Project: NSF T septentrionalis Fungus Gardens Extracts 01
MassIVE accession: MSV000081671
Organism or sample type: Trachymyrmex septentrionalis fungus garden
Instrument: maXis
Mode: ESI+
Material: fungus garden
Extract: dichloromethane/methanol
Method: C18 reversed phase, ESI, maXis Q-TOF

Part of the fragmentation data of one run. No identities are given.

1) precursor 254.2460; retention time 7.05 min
- DOMINANT [> 70 %]: 172.1683
- MINOR [10–30 %]: 254.2455, 173.1715
- TRACE [≤ 10 %]: 238.1639, 228.0251, 220.1247, 206.1109, 197.1257, 195.1110, 180.1160, 173.0602, 172.2217, 169.0960

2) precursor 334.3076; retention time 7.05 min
- DOMINANT [> 70 %]: 250.1200
- MAJOR [30–70 %]: 227.0601
- MINOR [10–30 %]: 332.2079, 251.1256, 207.9812
- TRACE [≤ 10 %]: 332.3228, 331.1931, 251.2458, 231.1154, 228.0742, 224.1229, 196.1641, 180.1264, 179.1069

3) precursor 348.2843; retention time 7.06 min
- DOMINANT [> 70 %]: 348.2835, 266.1529
- MAJOR [30–70 %]: 217.0987, 178.0775
- MINOR [10–30 %]: 289.2110, 267.1535, 234.0997, 233.0910, 231.1153, 229.1002, 226.0229, 216.0884, 211.0802, 185.1295

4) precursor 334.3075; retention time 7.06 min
- DOMINANT [> 70 %]: 250.1197
- MAJOR [30–70 %]: 227.0610
- MINOR [10–30 %]: 332.2000, 252.1392, 251.1251, 207.9864
- TRACE [≤ 10 %]: 334.3048, 332.3352, 288.1770, 287.1795, 247.1458, 235.2028, 228.0625, 209.1779

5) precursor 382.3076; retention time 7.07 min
- DOMINANT [> 70 %]: 380.3247
- MAJOR [30–70 %]: 231.1108, 230.1013, 229.0986
- MINOR [10–30 %]: 303.1127, 247.1088, 246.1017, 232.1123, 219.1163, 217.1011, 216.0939, 215.0869, 204.0926, 185.1282

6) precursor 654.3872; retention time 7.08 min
- DOMINANT [> 70 %]: 343.2032
- MAJOR [30–70 %]: 265.1558
- MINOR [10–30 %]: 654.3873, 599.2451, 543.1878, 344.2044, 266.1623, 213.0882
- TRACE [≤ 10 %]: 369.1810, 348.2883, 313.1185, 312.1909, 308.2948, 214.0898

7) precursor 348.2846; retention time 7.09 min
- DOMINANT [> 70 %]: 231.1142, 216.0920
- MAJOR [30–70 %]: 348.2834, 266.1511, 232.1198, 215.0826, 202.0763
- MINOR [10–30 %]: 346.2704, 346.2139, 230.1037, 229.0996, 228.0887, 207.1163, 205.1006

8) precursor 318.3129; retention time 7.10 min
- DOMINANT [> 70 %]: 318.3113
- MAJOR [30–70 %]: 243.1158, 226.2515, 217.1050, 211.1483, 187.1501
- MINOR [10–30 %]: 316.2981, 257.2233, 257.1843, 215.1092, 215.0862, 201.1607, 193.1243, 189.1628

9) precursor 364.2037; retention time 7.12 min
- DOMINANT [> 70 %]: 364.2033
- MINOR [10–30 %]: 233.1197, 231.1114
- TRACE [≤ 10 %]: 362.1844, 272.1473, 246.1218, 245.1134, 244.1087, 232.1142, 229.0986, 219.1159, 217.0857, 216.0907, 215.0842

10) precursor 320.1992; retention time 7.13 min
- DOMINANT [> 70 %]: 318.3142, 257.2217, 226.2493, 180.0640
- MAJOR [30–70 %]: 320.1995, 280.1792, 245.1328, 225.1327, 205.1544, 202.0742, 201.1623, 171.0666
- MINOR [10–30 %]: 218.1537, 189.0716

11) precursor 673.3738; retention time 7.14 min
- DOMINANT [> 70 %]: 401.2128, 255.1588
- MAJOR [30–70 %]: 673.3756, 445.2394, 217.1058, 211.1314, 173.0806
- MINOR [10–30 %]: 599.2451, 573.2861, 402.2148, 348.2836, 345.1551, 273.1674, 229.1414

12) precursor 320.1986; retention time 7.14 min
- DOMINANT [> 70 %]: 318.3151, 171.0621
- MAJOR [30–70 %]: 271.2432, 226.2494, 206.1519, 180.0620
- MINOR [10–30 %]: 231.0773, 225.1237, 202.0772, 201.1655, 189.1637, 187.2058, 180.1052, 177.1313

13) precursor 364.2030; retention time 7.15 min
- DOMINANT [> 70 %]: 364.2032
- MINOR [10–30 %]: 272.1395
- TRACE [≤ 10 %]: 362.1872, 273.1450, 258.1282, 247.1282, 246.1242, 244.1095, 232.1143, 232.0833, 231.1122, 230.0974, 229.1009, 216.0939

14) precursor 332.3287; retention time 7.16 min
- DOMINANT [> 70 %]: 240.2672
- MAJOR [30–70 %]: 332.3277
- MINOR [10–30 %]: 241.2688
- TRACE [≤ 10 %]: 330.3127, 252.1345, 250.1229

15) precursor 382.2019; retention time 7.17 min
- DOMINANT [> 70 %]: 380.3291
- MINOR [10–30 %]: 229.1000, 191.1417
- TRACE [≤ 10 %]: 380.1061, 362.1546, 353.1266, 331.1499, 330.0394, 262.0173, 233.1332, 219.1157, 218.0954, 216.0925, 202.0737

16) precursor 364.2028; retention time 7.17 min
- DOMINANT [> 70 %]: 364.2021
- MINOR [10–30 %]: 272.1419
- TRACE [≤ 10 %]: 362.2812, 362.1906, 246.1232, 245.1160, 245.0928, 244.1124, 243.1014, 232.1189, 231.1195, 230.0965, 229.0973, 202.0702

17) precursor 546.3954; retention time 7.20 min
- DOMINANT [> 70 %]: 291.2250, 247.2049
- MAJOR [30–70 %]: 462.2240
- MINOR [10–30 %]: 360.1791, 343.2022, 292.2368, 273.2154, 266.1587, 265.1536, 248.2083, 242.1022, 241.1019, 219.1800, 209.1064

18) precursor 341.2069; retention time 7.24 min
- DOMINANT [> 70 %]: 185.1314
- MAJOR [30–70 %]: 331.1934, 310.1891, 261.0147, 233.0155, 201.0718
- MINOR [10–30 %]: 339.1615, 326.2137, 269.1463, 267.1160, 235.0132, 213.0870, 200.0372, 197.1297

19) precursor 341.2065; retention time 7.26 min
- DOMINANT [> 70 %]: 341.2018
- MAJOR [30–70 %]: 339.1653, 325.2163, 313.1760, 311.1664, 310.1892, 282.1903, 261.0110, 225.0803, 200.0374, 193.1240, 185.1339, 173.1295
- MINOR [10–30 %]: 252.1846

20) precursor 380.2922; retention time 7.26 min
- DOMINANT [> 70 %]: 253.1939
- MAJOR [30–70 %]: 380.2923, 281.0940, 211.1442, 185.1319, 173.1294
- MINOR [10–30 %]: 378.3119, 378.2180, 298.2145, 255.2109, 225.1627, 213.1664, 199.1510, 183.1182

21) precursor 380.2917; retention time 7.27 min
- DOMINANT [> 70 %]: 253.1924
- MAJOR [30–70 %]: 380.2935, 281.0946, 211.1475, 185.1303, 173.1325
- MINOR [10–30 %]: 378.3122, 378.2136, 255.2075, 255.1152, 245.0961, 225.1609, 215.0825, 183.1145

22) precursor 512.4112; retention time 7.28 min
- DOMINANT [> 70 %]: 410.3035
- MAJOR [30–70 %]: 509.3230, 411.3168, 409.3084, 357.1714, 245.0942
- MINOR [10–30 %]: 495.2851, 376.1636, 339.1590, 327.1944, 248.0653, 216.0871, 206.1037, 205.1022

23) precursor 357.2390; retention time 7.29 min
- DOMINANT [> 70 %]: 311.2359, 229.1580, 175.0755
- MAJOR [30–70 %]: 355.2789, 355.2065, 355.1076, 341.1336, 338.3292, 336.3445, 326.1357, 304.1185, 274.0799, 202.0684, 183.1118

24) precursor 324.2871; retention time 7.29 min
- DOMINANT [> 70 %]: 322.2223, 179.0831
- MAJOR [30–70 %]: 312.2083, 281.1962, 278.1020, 266.1921, 225.1568, 219.1195, 217.1893, 215.0825, 197.1857, 191.0821, 185.0909, 168.0000

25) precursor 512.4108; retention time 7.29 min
- DOMINANT [> 70 %]: 410.3110, 327.1986
- MAJOR [30–70 %]: 411.3167, 229.0968, 187.1103
- MINOR [10–30 %]: 509.3502, 429.1403, 388.3174, 376.1502, 233.0936, 232.1122, 215.0840, 195.1162, 177.1111

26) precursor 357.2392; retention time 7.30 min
- DOMINANT [> 70 %]: 311.2305, 278.1526, 233.1525
- MAJOR [30–70 %]: 355.3120, 355.1080, 337.3282, 296.2941, 219.0718, 214.1611, 211.1458, 205.0971, 197.1382, 197.0924, 176.0779

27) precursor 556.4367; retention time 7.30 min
- DOMINANT [> 70 %]: 476.2350, 457.3052
- MAJOR [30–70 %]: 458.3066
- MINOR [10–30 %]: 554.3343, 437.1973, 371.2275, 327.1929, 307.2086, 244.1286, 243.1001, 241.1954, 231.1143, 217.1562, 214.1230

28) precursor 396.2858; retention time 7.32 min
- DOMINANT [> 70 %]: 187.1104
- MAJOR [30–70 %]: 394.3451
- MINOR [10–30 %]: 269.1897, 227.1412, 213.1264, 199.1116, 188.1141
- TRACE [≤ 10 %]: 270.1893, 261.0922, 228.1410, 217.0983, 214.1265, 201.1266, 171.0796

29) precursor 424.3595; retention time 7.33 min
- DOMINANT [> 70 %]: 344.0868, 234.0132
- MAJOR [30–70 %]: 329.0731, 301.0846, 299.0662, 262.0075, 246.9973, 231.0801, 219.0022
- MINOR [10–30 %]: 345.0844, 266.1494, 259.0713, 249.0881, 239.1447

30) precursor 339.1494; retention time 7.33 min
- DOMINANT [> 70 %]: 233.1091
- MINOR [10–30 %]: 234.1130
- TRACE [≤ 10 %]: 245.1097, 235.1035

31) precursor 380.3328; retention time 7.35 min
- DOMINANT [> 70 %]: 380.3279, 378.2195
- MAJOR [30–70 %]: 272.1389
- MINOR [10–30 %]: 378.3069, 378.0941, 282.1833, 246.1303, 244.1102, 243.1054, 230.1016, 217.1019
- TRACE [≤ 10 %]: 253.0989, 216.0897, 197.0944

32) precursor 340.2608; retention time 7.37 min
- DOMINANT [> 70 %]: 340.2603
- MAJOR [30–70 %]: 258.1825
- MINOR [10–30 %]: 259.1865, 233.1095
- TRACE [≤ 10 %]: 234.1120, 223.1481, 213.1639

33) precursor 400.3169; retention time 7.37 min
- DOMINANT [> 70 %]: 316.0025, 257.2245
- MAJOR [30–70 %]: 400.3136, 275.2371
- MINOR [10–30 %]: 398.3676, 398.0804, 357.0844, 340.2633, 317.9950, 317.0010, 273.2187, 258.2288, 255.2065, 201.1605

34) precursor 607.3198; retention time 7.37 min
- DOMINANT [> 70 %]: 605.4067, 315.1537
- MAJOR [30–70 %]: 245.0754
- MINOR [10–30 %]: 604.4507, 353.2459, 321.2362, 316.1576, 315.2190, 314.2136, 313.2148, 309.2244, 265.1540, 246.0793, 231.1164

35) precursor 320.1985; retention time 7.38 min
- DOMINANT [> 70 %]: 255.2083, 199.1442, 175.0550, 173.1296, 167.9952
- MAJOR [30–70 %]: 318.3264, 302.1962, 271.2397, 265.1884, 255.2291, 231.1204, 227.1748, 186.1317, 185.1285

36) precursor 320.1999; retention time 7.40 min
- DOMINANT [> 70 %]: 245.1332, 203.0865, 189.0717
- MAJOR [30–70 %]: 318.3124, 318.2782, 273.2213, 271.2437, 255.2099, 231.2096, 231.1171, 225.1236, 217.1020, 201.1685, 199.1482

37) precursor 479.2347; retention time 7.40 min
- DOMINANT [> 70 %]: 263.1252
- MAJOR [30–70 %]: 385.2299, 310.1246
- MINOR [10–30 %]: 477.3222, 432.2362, 386.2453, 311.1277, 264.1270, 231.1121, 229.1025, 216.0895
- TRACE [≤ 10 %]: 387.2234, 277.0558, 227.0663

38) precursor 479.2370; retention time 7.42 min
- DOMINANT [> 70 %]: 310.1297, 263.1256
- MAJOR [30–70 %]: 477.3173, 385.2384
- MINOR [10–30 %]: 476.1914, 386.2362, 375.0788, 374.0700, 295.2055, 266.1230, 247.0772, 232.1190, 229.0948, 178.0806

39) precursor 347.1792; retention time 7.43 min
- DOMINANT [> 70 %]: 231.1173
- MAJOR [30–70 %]: 216.0935, 215.0864
- MINOR [10–30 %]: 232.1217, 229.1009, 217.0988
- TRACE [≤ 10 %]: 345.2246, 255.1145, 241.0769, 230.1053, 228.0928, 218.1074, 203.0850, 202.0796

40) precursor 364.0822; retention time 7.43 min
- DOMINANT [> 70 %]: 280.1698
- MAJOR [30–70 %]: 364.0815, 286.0352, 281.1719, 260.0180, 236.1999
- MINOR [10–30 %]: 362.1885, 234.0940, 231.1105, 230.1102, 229.0988, 218.1872, 216.0899, 183.0779

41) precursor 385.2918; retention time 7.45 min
- DOMINANT [> 70 %]: 385.2913
- MINOR [10–30 %]: 383.3478, 324.3226
- TRACE [≤ 10 %]: 382.3418, 325.3336, 284.1965, 271.0894, 255.2933, 237.0924, 233.0972, 228.0864, 216.0897, 215.0835, 179.0672

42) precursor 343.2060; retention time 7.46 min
- DOMINANT [> 70 %]: 265.1584
- MAJOR [30–70 %]: 341.2707, 262.1247
- MINOR [10–30 %]: 343.2068, 266.1636, 263.1288, 258.1861, 229.1015, 223.1093, 211.1527, 209.0941, 207.1148, 187.1112
- TRACE [≤ 10 %]: 326.2203

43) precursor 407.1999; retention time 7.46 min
- DOMINANT [> 70 %]: 404.3268
- MAJOR [30–70 %]: 407.2032, 405.3353, 405.1986, 347.2481, 317.2035, 309.1101, 306.0945, 303.1409, 251.1080, 240.1461, 231.1188, 225.0892, 191.1469

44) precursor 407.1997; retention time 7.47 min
- DOMINANT [> 70 %]: 251.1081
- MAJOR [30–70 %]: 407.1979, 405.3366, 404.3271, 349.2765, 324.2661, 309.0934, 306.0982, 239.1282
- MINOR [10–30 %]: 359.1631, 310.0864, 271.1137, 238.2101, 211.1114

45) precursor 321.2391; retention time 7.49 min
- DOMINANT [> 70 %]: 255.2119
- MAJOR [30–70 %]: 256.2117, 213.1632, 199.1483, 173.1360
- MINOR [10–30 %]: 305.1468, 249.1694, 224.1557, 219.1182, 217.1936, 203.1788, 188.1512, 183.1440, 175.1132

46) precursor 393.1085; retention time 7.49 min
- DOMINANT [> 70 %]: 311.0330
- MAJOR [30–70 %]: 393.1042, 391.3144, 278.0496
- MINOR [10–30 %]: 391.2285, 313.2644, 310.2569, 285.0242, 284.0170, 259.1096, 247.1384, 227.1290, 213.0730, 195.0866

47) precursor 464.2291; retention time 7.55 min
- DOMINANT [> 70 %]: 446.2223, 167.9946
- MAJOR [30–70 %]: 309.2750, 231.1165, 169.9906
- MINOR [10–30 %]: 462.1932, 403.2754, 402.2640, 366.3492, 341.1816, 279.2269, 243.2079, 229.0980, 217.0977

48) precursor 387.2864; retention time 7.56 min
- DOMINANT [> 70 %]: 387.2916
- MAJOR [30–70 %]: 385.3679, 385.0844, 384.3572, 311.2471
- MINOR [10–30 %]: 385.2633, 373.2311, 369.0950, 368.1493, 359.1942, 305.1395, 285.1965, 281.2838, 212.0827

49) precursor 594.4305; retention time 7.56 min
- DOMINANT [> 70 %]: 343.2041
- MAJOR [30–70 %]: 265.1571
- MINOR [10–30 %]: 594.4267, 344.2085, 294.1832, 252.2320
- TRACE [≤ 10 %]: 592.3843, 533.3112, 348.2598, 345.2265, 295.2003, 266.1595, 253.2388, 193.0990

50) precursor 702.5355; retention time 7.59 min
- DOMINANT [> 70 %]: 402.3314
- MAJOR [30–70 %]: 503.3057, 341.1812, 309.2719
- MINOR [10–30 %]: 404.1930, 403.3321, 403.1640, 387.2885, 362.3433, 359.1872, 325.2154, 294.1889, 221.1393, 177.1076

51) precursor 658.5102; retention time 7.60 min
- DOMINANT [> 70 %]: 375.1618, 357.1509
- MAJOR [30–70 %]: 459.2780, 221.1418
- MINOR [10–30 %]: 656.4197, 655.3755, 377.2045, 376.1665, 358.1539, 357.2325, 355.2073, 257.2217, 239.1465, 177.1088

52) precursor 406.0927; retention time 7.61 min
- DOMINANT [> 70 %]: 240.1148
- MAJOR [30–70 %]: 241.1180, 239.1059, 209.0952
- MINOR [10–30 %]: 406.0919, 404.3310, 315.0382, 296.0731, 271.0761, 242.1336, 225.0897, 224.0828, 212.0558, 208.0864

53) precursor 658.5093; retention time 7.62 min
- DOMINANT [> 70 %]: 375.1615
- MAJOR [30–70 %]: 357.1534
- MINOR [10–30 %]: 459.2784, 376.1680, 325.2139, 221.1384, 177.1134
- TRACE [≤ 10 %]: 656.4089, 415.2603, 377.1567, 359.2259, 358.1541, 357.2209, 355.2202

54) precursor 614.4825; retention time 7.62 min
- DOMINANT [> 70 %]: 415.2585, 325.2068, 313.2139
- MAJOR [30–70 %]: 612.2935, 327.2057, 311.2334, 283.1705
- MINOR [10–30 %]: 345.2271, 326.2131, 321.2590, 319.2238, 239.1533, 221.1379, 213.1413

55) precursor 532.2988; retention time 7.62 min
- DOMINANT [> 70 %]: 332.2616, 314.2492
- MAJOR [30–70 %]: 431.3672, 414.3372, 333.2538, 315.2577, 233.1311
- MINOR [10–30 %]: 435.2135, 300.1779, 298.0639, 296.2335, 286.2565, 275.0763, 247.1119

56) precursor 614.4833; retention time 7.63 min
- DOMINANT [> 70 %]: 415.2524
- MAJOR [30–70 %]: 327.2088, 325.2151, 315.2281, 313.2112, 283.1740, 231.1211, 177.1095
- MINOR [10–30 %]: 612.3466, 371.2340, 221.1403, 196.1216, 195.1220, 191.1422

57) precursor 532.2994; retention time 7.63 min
- DOMINANT [> 70 %]: 332.2613, 314.2452
- MAJOR [30–70 %]: 431.3635, 414.3316, 333.2621, 286.2532, 245.0941, 233.1336
- MINOR [10–30 %]: 530.3644, 434.2062, 377.1940, 315.2285, 314.2809, 218.1672

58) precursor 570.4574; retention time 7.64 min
- DOMINANT [> 70 %]: 371.2284
- MAJOR [30–70 %]: 334.2509, 327.2025, 221.1400, 177.1129
- MINOR [10–30 %]: 568.3912, 373.2294, 348.2745, 335.2561, 283.1769, 240.1507, 239.1471, 225.1291, 183.0800

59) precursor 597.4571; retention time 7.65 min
- DOMINANT [> 70 %]: 343.2048
- MAJOR [30–70 %]: 595.4296, 325.2171
- MINOR [10–30 %]: 595.3909, 595.3324, 594.3464, 474.2810, 431.2179, 348.2631, 344.2086, 293.1903, 268.0916, 266.1570, 265.1576

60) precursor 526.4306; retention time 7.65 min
- DOMINANT [> 70 %]: 327.2031
- MAJOR [30–70 %]: 239.1508, 177.1117
- MINOR [10–30 %]: 524.2211, 511.3807, 390.1981, 362.1191, 328.1970, 269.1946, 265.1674, 261.1216, 230.1005, 222.1439, 184.1170

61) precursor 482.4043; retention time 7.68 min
- DOMINANT [> 70 %]: 480.2688, 283.1744
- MAJOR [30–70 %]: 479.2722, 464.2402, 239.1489
- MINOR [10–30 %]: 480.3587, 465.2438, 380.0760, 271.2075, 245.0950, 215.0847, 195.1261, 177.1124, 167.9929

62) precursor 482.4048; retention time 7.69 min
- DOMINANT [> 70 %]: 283.1740, 195.1253
- MAJOR [30–70 %]: 480.2670, 479.2587, 464.2393, 245.0982, 244.1115, 239.1528
- MINOR [10–30 %]: 465.2404, 380.0785, 258.1303, 256.1160, 231.1135, 205.1042

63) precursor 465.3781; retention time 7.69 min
- DOMINANT [> 70 %]: 366.3358, 283.1744, 167.9928
- MAJOR [30–70 %]: 420.3210, 384.3214, 383.3100, 367.3434, 326.2933, 309.2824, 231.0846, 195.1210
- MINOR [10–30 %]: 271.1460, 248.1034, 218.1157

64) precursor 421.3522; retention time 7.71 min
- DOMINANT [> 70 %]: 239.1485
- MAJOR [30–70 %]: 419.3558, 339.2867
- MINOR [10–30 %]: 419.2260, 389.0726, 340.2983, 323.1052, 274.0359, 258.2320, 238.1727, 217.1085, 207.1134, 201.1322, 195.1279

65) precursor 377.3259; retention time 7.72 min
- DOMINANT [> 70 %]: 248.1077
- MAJOR [30–70 %]: 294.1865, 262.1230, 231.1112
- MINOR [10–30 %]: 300.0577, 295.1914, 263.1256, 260.0206, 250.2182, 249.1102, 245.0927, 233.0816, 228.0903, 195.1210

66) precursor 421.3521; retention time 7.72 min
- DOMINANT [> 70 %]: 419.3451, 361.2357, 239.1469
- MAJOR [30–70 %]: 419.1826, 418.3434, 405.3121, 402.1399, 377.2002, 339.2830, 318.1546, 310.3216, 255.1667, 252.0437, 243.2287

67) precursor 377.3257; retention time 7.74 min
- DOMINANT [> 70 %]: 294.1826, 262.1199, 259.0573, 231.1168
- MAJOR [30–70 %]: 362.3348, 359.1855, 248.1059, 246.1240, 245.1024, 243.1152, 233.0892, 223.1108, 209.1222, 195.1239

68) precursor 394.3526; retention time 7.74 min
- DOMINANT [> 70 %]: 394.3468
- MAJOR [30–70 %]: 392.3279
- MINOR [10–30 %]: 313.0862, 295.0689, 243.1176, 195.1215
- TRACE [≤ 10 %]: 392.2921, 376.2581, 365.2178, 335.2441, 310.2477, 288.2313, 269.1933, 262.0976

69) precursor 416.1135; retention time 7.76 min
- DOMINANT [> 70 %]: 167.9939
- MINOR [10–30 %]: 265.1599, 231.1166, 229.1014, 169.9908
- TRACE [≤ 10 %]: 414.3089, 310.2115, 234.1317, 230.1091, 228.0933, 216.0885, 215.0854, 168.9961, 168.0319

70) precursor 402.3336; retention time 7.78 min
- DOMINANT [> 70 %]: 402.3333
- MAJOR [30–70 %]: 400.3155
- MINOR [10–30 %]: 257.2260
- TRACE [≤ 10 %]: 400.3944, 399.3066, 303.2475, 284.2043, 275.2355, 248.2063, 240.1413, 235.1128, 209.1384, 207.1149, 192.0952

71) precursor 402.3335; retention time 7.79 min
- DOMINANT [> 70 %]: 402.3334, 400.3126
- MAJOR [30–70 %]: 207.1188, 192.0929
- MINOR [10–30 %]: 400.3963, 399.3038, 217.0965
- TRACE [≤ 10 %]: 357.1823, 276.2354, 243.1803, 208.1213, 199.1470, 194.0996, 187.1097

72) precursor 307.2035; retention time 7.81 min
- DOMINANT [> 70 %]: 259.2384, 202.1668, 162.0909
- MAJOR [30–70 %]: 305.1951, 303.1885, 292.1659, 265.1647, 260.2451, 258.2270, 245.2129, 221.1078, 213.2478, 201.1622, 189.1489

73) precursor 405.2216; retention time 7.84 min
- DOMINANT [> 70 %]: 327.1743, 249.1277
- MINOR [10–30 %]: 402.4165, 402.3293, 328.1762
- TRACE [≤ 10 %]: 405.2195, 403.3314, 329.1852, 302.0602, 279.1318, 250.1309, 231.1187, 221.1366, 193.0926

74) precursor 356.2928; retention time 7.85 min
- DOMINANT [> 70 %]: 356.2934
- TRACE [≤ 10 %]: 354.3053, 354.2813, 342.7420, 340.1436, 301.2345, 284.0557, 257.2855, 256.2604, 216.1391, 211.1473, 191.1573, 185.1330, 175.0559

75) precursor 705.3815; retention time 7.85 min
- DOMINANT [> 70 %]: 705.3818
- MAJOR [30–70 %]: 424.3173
- MINOR [10–30 %]: 425.3182, 422.3004, 311.2962
- TRACE [≤ 10 %]: 703.4290, 587.1604, 419.2068, 411.3224, 402.3362, 400.3142, 385.1651, 369.1983, 307.2029

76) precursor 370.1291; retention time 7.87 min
- DOMINANT [> 70 %]: 167.9933
- MAJOR [30–70 %]: 352.1172
- MINOR [10–30 %]: 370.1239, 368.3267, 353.1189, 350.3447, 324.3312, 321.2645, 293.2088, 237.0964, 236.1482, 213.1641, 170.0006, 168.9993

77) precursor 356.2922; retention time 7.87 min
- DOMINANT [> 70 %]: 356.2921
- MINOR [10–30 %]: 354.2802, 284.0574
- TRACE [≤ 10 %]: 354.3126, 340.2214, 340.1313, 338.1908, 329.1342, 276.2660, 272.1989, 271.2068, 267.0814, 256.2626, 219.1176

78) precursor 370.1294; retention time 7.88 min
- DOMINANT [> 70 %]: 167.9939
- MAJOR [30–70 %]: 368.3290, 352.1118
- MINOR [10–30 %]: 293.1906, 272.2368, 257.1244, 255.1259, 239.1705, 237.1577, 203.1552, 202.1616, 185.1315, 182.1528, 168.9961

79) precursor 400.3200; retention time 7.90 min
- DOMINANT [> 70 %]: 400.3171, 398.3790
- MINOR [10–30 %]: 397.3611, 383.3199, 381.2212, 316.3023, 311.2982, 257.2291, 255.2054, 235.1314, 197.1301, 183.1214
- TRACE [≤ 10 %]: 274.2432, 273.2274

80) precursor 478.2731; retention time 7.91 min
- DOMINANT [> 70 %]: 341.1321, 245.0956, 217.1020
- MAJOR [30–70 %]: 360.1429, 359.1406, 342.1368, 331.1467, 263.1065
- MINOR [10–30 %]: 357.1271, 343.1416, 246.0984, 229.0976, 219.1176, 203.0805

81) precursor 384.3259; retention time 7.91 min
- DOMINANT [> 70 %]: 364.3554
- MAJOR [30–70 %]: 365.3618
- MINOR [10–30 %]: 382.3440, 366.3671, 259.2433, 257.2258, 247.2526
- TRACE [≤ 10 %]: 300.2358, 282.2820, 245.2248, 242.1937, 232.1248, 223.2159, 195.1715

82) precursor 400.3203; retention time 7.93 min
- DOMINANT [> 70 %]: 400.3176, 398.3757
- MINOR [10–30 %]: 330.2786, 284.1660, 257.2222, 257.1988, 235.1169, 206.1516, 196.1299, 183.1205
- TRACE [≤ 10 %]: 320.2535, 220.1143, 216.0931, 182.0788

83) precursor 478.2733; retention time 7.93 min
- DOMINANT [> 70 %]: 342.1306, 341.1328, 245.0962, 231.1182
- MAJOR [30–70 %]: 360.1466, 359.1425, 331.1512, 269.0946, 263.1057, 229.1040, 228.0897, 217.0999, 205.0995
- MINOR [10–30 %]: 264.1149

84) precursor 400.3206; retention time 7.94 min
- DOMINANT [> 70 %]: 400.3177, 398.3764
- MAJOR [30–70 %]: 258.1927, 257.1879, 215.1428
- MINOR [10–30 %]: 397.3600, 330.2802, 284.1662, 239.1767, 223.1501, 220.1072, 206.1183, 183.1174, 169.1036

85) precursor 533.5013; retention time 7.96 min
- DOMINANT [> 70 %]: 278.2458
- MINOR [10–30 %]: 280.2638, 279.2485, 256.2612
- TRACE [≤ 10 %]: 531.3760, 513.2454, 475.3007, 415.2822, 343.2131, 324.1851, 269.1487, 237.1247, 234.0927, 173.1358

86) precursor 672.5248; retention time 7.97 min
- DOMINANT [> 70 %]: 459.2747, 177.1153
- MAJOR [30–70 %]: 617.2243, 583.2649, 575.5070, 535.4707, 415.2533, 373.3468, 362.1888, 331.1325, 327.1982, 283.1711, 256.2661, 221.1341

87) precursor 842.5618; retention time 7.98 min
- DOMINANT [> 70 %]: 842.5638
- MAJOR [30–70 %]: 368.2624, 367.2626, 237.1301, 219.1740
- MINOR [10–30 %]: 840.4771, 839.4627, 707.4072, 323.2365, 303.2387, 299.1696, 277.2140, 255.1389, 233.1871

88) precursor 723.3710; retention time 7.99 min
- DOMINANT [> 70 %]: 723.3713
- MAJOR [30–70 %]: 721.5063
- TRACE [≤ 10 %]: 721.3605, 720.3837, 701.3983, 586.6924, 397.1779, 373.2585, 349.2665, 311.2943, 283.2612, 229.1001, 205.1027, 195.1285

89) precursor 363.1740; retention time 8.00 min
- DOMINANT [> 70 %]: 246.1221, 231.1002
- MAJOR [30–70 %]: 361.2569, 247.1290, 229.0999, 226.1505, 215.0911
- MINOR [10–30 %]: 245.1016, 230.1060, 228.0922, 225.1456, 218.1120, 217.0980, 204.0939

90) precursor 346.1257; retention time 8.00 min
- DOMINANT [> 70 %]: 346.1241
- MAJOR [30–70 %]: 231.1148, 180.0840
- MINOR [10–30 %]: 344.3287, 330.1388, 329.1258, 326.7052, 262.2195, 243.1715, 228.0458, 218.1260, 217.0918, 203.0861, 189.0716

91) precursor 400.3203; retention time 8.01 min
- DOMINANT [> 70 %]: 398.3766, 257.1894
- MAJOR [30–70 %]: 235.1362, 215.1448
- MINOR [10–30 %]: 398.2816, 271.2021, 258.1924, 239.1808, 236.1427, 206.0986, 201.1307, 197.1322
- TRACE [≤ 10 %]: 234.1258, 233.1235
